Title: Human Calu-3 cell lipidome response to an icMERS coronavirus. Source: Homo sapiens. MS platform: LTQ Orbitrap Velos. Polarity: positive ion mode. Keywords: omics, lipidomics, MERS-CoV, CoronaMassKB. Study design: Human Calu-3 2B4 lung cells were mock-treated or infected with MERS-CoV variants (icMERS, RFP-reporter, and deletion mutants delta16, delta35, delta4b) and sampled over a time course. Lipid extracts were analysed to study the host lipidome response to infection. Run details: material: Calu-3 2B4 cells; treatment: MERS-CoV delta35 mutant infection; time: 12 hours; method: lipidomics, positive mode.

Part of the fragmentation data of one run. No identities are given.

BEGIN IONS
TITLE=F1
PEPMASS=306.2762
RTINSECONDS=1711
98.1047 6
108.9028 4
123.0704 11
124.1077 12
131.0190 4
137.9601 5
149.1030 6
151.1370 11
153.0901 6
164.1031 7
177.0379 4
178.0615 6
179.0269 6
180.1601 7
184.0714 7
194.0865 7
205.2080 7
206.1499 5
220.1268 9
221.0506 6
222.1691 11
232.1857 4
234.2327 7
243.1421 6
246.1727 13
248.1088 12
249.1404 5
260.1589 9
262.9826 5
264.2115 7
265.1204 11
271.2806 34
274.1747 5
278.1713 9
288.2050 100
289.2379 88
END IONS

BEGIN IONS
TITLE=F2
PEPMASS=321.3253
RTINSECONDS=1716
95.0369 2
110.9524 2
122.9668 3
153.1995 1
165.1094 2
167.2045 1
168.1562 4
177.1881 3
181.1275 2
191.1307 3
193.0951 1
195.1779 3
196.2074 2
205.2035 1
209.1236 2
210.2540 2
211.2163 2
219.2350 1
223.2498 1
224.2112 2
233.1815 3
237.2872 2
238.9917 4
245.2638 2
247.2379 7
252.2951 2
263.2125 4
265.2778 6
266.2050 2
279.0938 1
285.2611 6
293.2274 1
294.2435 1
303.2189 27
304.1851 5
321.3209 100
END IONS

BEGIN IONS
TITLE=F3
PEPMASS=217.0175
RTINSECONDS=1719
95.1058 2
107.0453 1
109.0259 4
111.0056 4
115.0361 9
120.1302 1
123.1018 3
129.0114 3
133.0350 3
135.0295 6
137.0165 2
139.1499 3
147.1347 10
149.0867 6
154.1601 5
155.0225 66
157.0614 100
158.0018 5
159.0819 5
161.1272 7
173.0975 61
174.0581 3
175.0010 15
175.9330 47
189.0936 9
194.0117 3
199.0035 76
199.8640 8
END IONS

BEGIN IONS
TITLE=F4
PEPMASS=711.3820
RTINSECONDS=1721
93.8694 3
126.0710 3
168.1487 3
184.0735 4
292.3049 3
315.2263 11
319.0071 3
339.6951 3
354.8330 3
369.1827 100
447.1688 28
449.8238 3
453.3076 3
621.3076 5
653.3312 11
657.5548 3
674.2871 3
707.2911 3
711.3751 19
END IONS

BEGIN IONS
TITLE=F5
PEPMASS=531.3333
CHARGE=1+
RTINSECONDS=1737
122.0742 6
182.1311 8
183.1757 6
217.0475 23
250.1912 5
335.2573 8
341.3348 6
391.2249 5
397.7379 5
405.3208 6
410.4325 5
413.9496 5
419.3705 5
443.5195 14
446.2819 6
447.1104 6
449.3163 16
455.3317 9
457.3573 5
459.8053 7
469.4112 5
471.3801 10
473.5204 48
475.2682 12
488.4128 7
495.4899 13
500.4202 7
501.6644 5
503.5803 9
505.7941 8
512.6710 11
513.4579 100
514.5149 31
515.6519 10
522.5284 31
523.6042 7
END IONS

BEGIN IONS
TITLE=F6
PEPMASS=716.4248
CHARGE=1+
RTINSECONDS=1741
151.0047 2
164.9406 3
179.0567 3
184.0795 3
189.1072 3
190.9921 7
207.0227 55
270.3337 6
285.1549 7
410.1910 100
454.3936 2
466.3378 5
508.2529 12
510.1707 5
510.9561 2
547.6154 11
548.2379 30
601.4833 2
604.3105 17
629.9311 2
630.7174 2
631.5356 2
632.4083 2
634.2177 2
635.5011 2
653.3815 2
656.4556 2
657.5425 3
658.5443 2
659.3931 3
660.4645 24
672.2177 3
685.6355 2
697.6215 2
698.5950 14
699.5580 11
END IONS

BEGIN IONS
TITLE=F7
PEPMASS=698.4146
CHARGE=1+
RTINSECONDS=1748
191.1545 5
318.2248 1
396.2523 1
452.2004 22
507.5143 1
508.3403 36
586.3387 9
600.6042 4
613.4650 1
614.3177 1
639.7720 1
640.8705 2
642.3835 100
643.2621 2
680.6731 2
681.5403 2
END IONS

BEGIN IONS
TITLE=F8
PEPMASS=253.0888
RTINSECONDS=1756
71.0872 2
83.0677 6
85.1077 3
95.0732 4
113.0851 2
123.0681 4
127.0087 2
137.1450 5
138.1498 6
141.0259 3
151.1384 4
152.1807 2
153.1871 2
155.0978 2
161.0372 2
165.0287 5
167.0913 2
169.1485 6
177.1652 2
179.1005 6
181.1883 3
189.2106 3
193.0554 35
195.0287 84
196.1508 20
197.1273 4
207.2003 7
209.1208 3
210.0577 6
210.9778 60
217.2459 19
225.2709 5
234.1572 5
235.2341 100
236.1584 19
243.9218 2
END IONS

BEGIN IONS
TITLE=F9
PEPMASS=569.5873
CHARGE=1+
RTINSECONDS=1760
128.9542 6
164.9203 6
181.1536 3
206.0173 2
264.7449 2
284.2949 55
285.2983 100
286.3016 53
473.1444 3
485.2137 2
END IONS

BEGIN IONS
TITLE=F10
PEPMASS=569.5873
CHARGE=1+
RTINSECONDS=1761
284.3393 55
285.3311 100
286.3192 54
END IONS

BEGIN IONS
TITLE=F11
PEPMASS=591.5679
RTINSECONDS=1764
133.0354 2
183.2183 1
284.3401 7
306.2357 47
307.2614 100
308.2559 59
321.2234 2
340.6829 1
441.3307 1
460.3766 2
461.3679 2
471.2665 2
490.4648 2
492.4699 2
503.4540 1
504.2876 2
505.4156 1
506.2801 3
507.1503 3
509.3430 1
510.2752 3
517.4284 2
529.6301 2
530.5842 2
531.4282 8
532.3969 3
533.3594 4
534.3334 3
547.7006 3
555.5847 2
556.4966 2
569.1323 3
573.5178 23
574.4622 22
575.4432 2
583.4119 2
END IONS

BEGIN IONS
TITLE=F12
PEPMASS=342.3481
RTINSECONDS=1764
96.0818 1
117.0281 1
140.8313 1
147.8447 1
158.9888 1
164.9203 1
221.7820 1
282.3158 100
284.3215 1
298.3099 4
300.3269 6
312.3253 2
314.3428 2
324.3261 85
325.9888 2
326.9835 3
END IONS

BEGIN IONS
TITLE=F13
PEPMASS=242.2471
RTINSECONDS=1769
88.0955 12
95.0987 3
98.1099 4
99.1103 2
102.1288 7
116.0972 2
122.9345 2
124.1633 2
128.0524 4
130.1291 3
139.1070 4
151.1483 8
153.1075 3
156.1959 6
157.1411 5
158.0298 5
165.2044 5
167.1202 7
168.1842 5
172.1997 4
182.2341 23
184.1575 7
186.2084 7
188.1939 4
196.2324 11
197.1821 10
199.1913 7
201.1747 8
206.0334 14
207.1950 8
211.1269 3
215.1859 3
224.2564 95
225.1627 100
236.1832 6
237.1122 2
END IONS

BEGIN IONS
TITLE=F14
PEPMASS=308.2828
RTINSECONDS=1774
123.0964 63
144.0418 80
166.8251 70
236.9778 64
262.1318 94
270.1388 71
290.1744 100
END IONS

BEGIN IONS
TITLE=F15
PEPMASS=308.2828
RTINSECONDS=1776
83.9853 2
108.9325 2
111.0395 2
114.0535 2
124.9733 2
135.0448 2
149.1272 3
151.1080 5
163.1314 4
165.1127 2
170.1035 7
175.1617 2
184.2040 2
192.1713 3
196.1498 3
198.1654 2
202.1873 2
206.1094 6
207.1387 4
212.2043 8
220.1481 3
224.1908 3
234.2621 2
235.2536 3
238.2548 3
248.1498 5
250.2247 2
252.3179 6
262.2761 4
264.2959 2
267.0334 8
272.2063 2
273.3009 34
274.2153 3
290.1852 43
291.2665 100
END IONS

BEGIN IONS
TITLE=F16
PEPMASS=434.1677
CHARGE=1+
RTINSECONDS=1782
98.9842 6
109.1011 4
123.1173 4
128.9529 6
163.0605 12
184.9379 3
237.0796 100
268.3357 2
382.7244 2
401.4169 2
416.3528 2
416.3872 2
END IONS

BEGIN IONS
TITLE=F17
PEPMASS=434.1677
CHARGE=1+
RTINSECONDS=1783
149.1469 1
237.0628 37
237.9551 1
279.1866 1
297.0464 1
303.2988 1
308.3397 2
321.1296 2
322.2030 1
323.1119 3
324.0683 1
325.0953 1
346.2943 1
347.3123 1
349.3835 2
360.3700 1
374.4157 2
376.4072 2
378.3498 1
385.1307 100
388.2984 1
389.9457 1
391.4175 1
399.4022 2
415.4233 10
416.4252 19
417.2198 28
425.4409 2
END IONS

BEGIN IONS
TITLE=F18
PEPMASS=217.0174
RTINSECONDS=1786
81.0563 2
105.0239 2
107.0962 3
114.0819 5
115.0675 6
119.0905 4
128.9148 5
130.0783 4
131.1481 3
133.1597 7
135.0348 5
140.0014 3
147.1528 16
149.1496 7
154.9972 71
156.1884 7
157.1354 100
158.0541 8
161.2008 4
173.1111 69
175.1673 18
175.9713 19
181.1605 2
182.1918 4
189.0729 17
193.9966 2
198.2499 6
199.0889 56
END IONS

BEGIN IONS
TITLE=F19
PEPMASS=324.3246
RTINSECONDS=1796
95.0556 8
97.0545 9
111.1096 12
128.0088 10
135.1150 7
142.1793 6
156.0816 16
165.0574 10
170.1191 20
177.1838 6
182.2304 7
184.2089 19
191.1140 7
193.1295 7
198.1957 10
207.0503 8
212.1790 11
213.1805 6
219.0758 8
226.1609 18
240.2393 13
247.2487 34
252.1326 12
254.2779 23
263.3297 7
264.3204 8
265.2445 24
268.1993 68
269.3370 7
278.2964 11
282.2338 24
288.2706 10
289.2808 15
296.2999 7
306.2654 100
307.2246 81
END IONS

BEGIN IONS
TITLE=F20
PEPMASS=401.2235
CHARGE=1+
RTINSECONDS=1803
193.0422 1
289.1540 2
300.1923 3
301.2348 2
311.3784 2
341.2284 2
345.1628 100
346.2933 10
354.2985 1
355.4318 2
357.3726 2
358.2302 1
371.3570 1
382.3992 2
383.3502 16
384.3609 3
392.8627 1
END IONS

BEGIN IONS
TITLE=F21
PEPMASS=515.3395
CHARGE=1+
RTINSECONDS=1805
141.8932 2
159.9830 2
171.0214 2
273.9548 2
296.7902 2
324.9671 2
344.7806 2
347.1422 3
385.1922 4
390.6627 2
395.3468 2
403.2029 19
441.2556 35
459.2664 100
464.8670 2
491.7846 2
END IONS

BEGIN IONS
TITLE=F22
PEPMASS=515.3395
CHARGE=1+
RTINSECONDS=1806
227.1332 1
401.2532 1
403.4151 2
417.4567 2
427.3825 1
433.0834 1
441.2961 22
455.3194 5
457.0071 3
459.2942 100
460.1836 1
471.4218 1
472.5616 1
473.7516 2
496.8663 11
497.4913 21
498.4592 2
505.6106 1
END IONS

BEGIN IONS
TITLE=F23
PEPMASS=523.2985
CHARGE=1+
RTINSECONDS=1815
114.9846 2
116.9671 21
128.9965 1
167.1302 1
193.0391 12
195.1273 1
207.1931 2
221.1024 16
233.1770 1
247.1867 3
297.2034 4
309.1865 10
323.2693 1
325.2052 53
399.4386 2
401.2396 100
445.3337 5
451.5543 1
463.4202 2
465.3545 2
487.5382 1
505.4270 9
END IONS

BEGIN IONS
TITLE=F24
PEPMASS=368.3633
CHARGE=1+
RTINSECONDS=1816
106.1021 1
109.0513 1
111.1360 1
129.9809 1
136.9683 1
166.8728 1
183.1147 1
221.2769 1
228.1609 2
242.1654 1
248.2940 1
251.1160 2
256.2425 2
278.2730 2
283.2331 1
287.0070 3
291.1895 1
295.2241 3
296.2511 2
301.3259 2
308.3479 5
309.3310 2
310.2078 1
312.3326 1
319.3980 5
323.3626 2
324.2981 6
326.1186 2
327.0226 2
332.3498 5
333.3619 2
336.3613 2
340.3509 100
341.1566 3
350.3147 43
351.3483 3
END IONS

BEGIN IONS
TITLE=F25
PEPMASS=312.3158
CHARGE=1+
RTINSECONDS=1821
95.0582 3
97.1294 3
111.1140 2
114.0607 3
123.0621 3
128.0312 2
129.0255 2
135.1558 3
136.1420 3
143.0767 2
151.1035 3
156.1961 3
157.1120 3
163.1679 2
164.1842 3
165.1262 2
171.1214 3
178.1360 2
180.1542 3
184.1661 2
185.1873 3
192.1941 3
198.1974 2
199.1972 3
213.2258 5
220.2205 2
227.2087 4
241.2677 4
242.2402 2
255.2756 4
275.3414 7
276.3080 59
277.3231 45
293.3264 4
294.3240 100
295.3308 86
END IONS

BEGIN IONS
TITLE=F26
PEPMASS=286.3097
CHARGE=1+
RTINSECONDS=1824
268.3004 3
286.3103 100
END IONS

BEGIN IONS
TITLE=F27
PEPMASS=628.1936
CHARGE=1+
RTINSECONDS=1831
207.0585 5
223.0445 45
224.9709 6
297.0688 5
319.0274 4
341.3476 24
342.4049 5
355.0288 27
371.0492 100
371.9226 7
389.1836 9
415.3052 3
439.4290 5
445.1422 39
516.3879 5
530.4529 4
540.5422 3
541.6315 6
543.0073 15
554.4275 5
567.4393 17
568.3823 18
569.4343 16
570.4025 6
572.4244 4
582.5341 5
583.5515 5
586.1586 5
587.1022 4
589.1578 3
592.6583 6
593.2885 33
598.3809 4
609.5931 27
610.4877 32
611.3835 17
END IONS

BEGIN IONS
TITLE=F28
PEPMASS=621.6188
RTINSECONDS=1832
275.3152 2
276.2974 1
277.3293 1
293.3042 2
294.2920 4
295.2966 2
310.3123 50
311.3398 100
312.3371 57
561.5974 1
586.4885 1
603.4771 3
604.4507 2
613.1677 1
END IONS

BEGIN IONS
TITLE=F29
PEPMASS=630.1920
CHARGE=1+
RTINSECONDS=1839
223.0470 20
224.0447 12
225.0291 26
269.1849 10
306.2303 10
342.4155 11
347.3900 12
355.1541 17
357.4122 20
371.1395 35
372.2901 25
373.1461 63
414.4211 17
439.3224 10
446.4343 23
447.2576 36
457.2688 11
471.4688 20
501.2415 11
517.3838 34
525.3508 10
537.3687 12
543.3612 11
544.9901 30
554.3683 10
570.4562 56
571.4957 17
572.6599 29
584.6260 22
587.3774 24
589.2003 12
595.1280 81
597.6187 10
611.5273 34
612.5444 100
613.3947 87
END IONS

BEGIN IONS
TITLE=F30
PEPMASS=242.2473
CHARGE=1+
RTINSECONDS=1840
79.0642 3
88.0560 17
109.1333 3
111.0554 16
114.0822 5
121.0282 12
127.0283 2
128.1220 4
135.0788 3
142.0168 3
144.1461 7
152.1353 8
158.1169 4
158.9793 6
164.1425 12
167.1352 6
169.0461 16
170.1559 11
172.1887 22
182.0289 42
183.1820 32
184.0141 5
184.9872 3
186.1031 2
189.1278 5
196.1825 18
197.0640 18
197.9038 3
199.0255 6
200.1545 14
200.9948 10
206.2422 38
208.2581 4
215.0264 6
224.1980 100
225.1307 97
END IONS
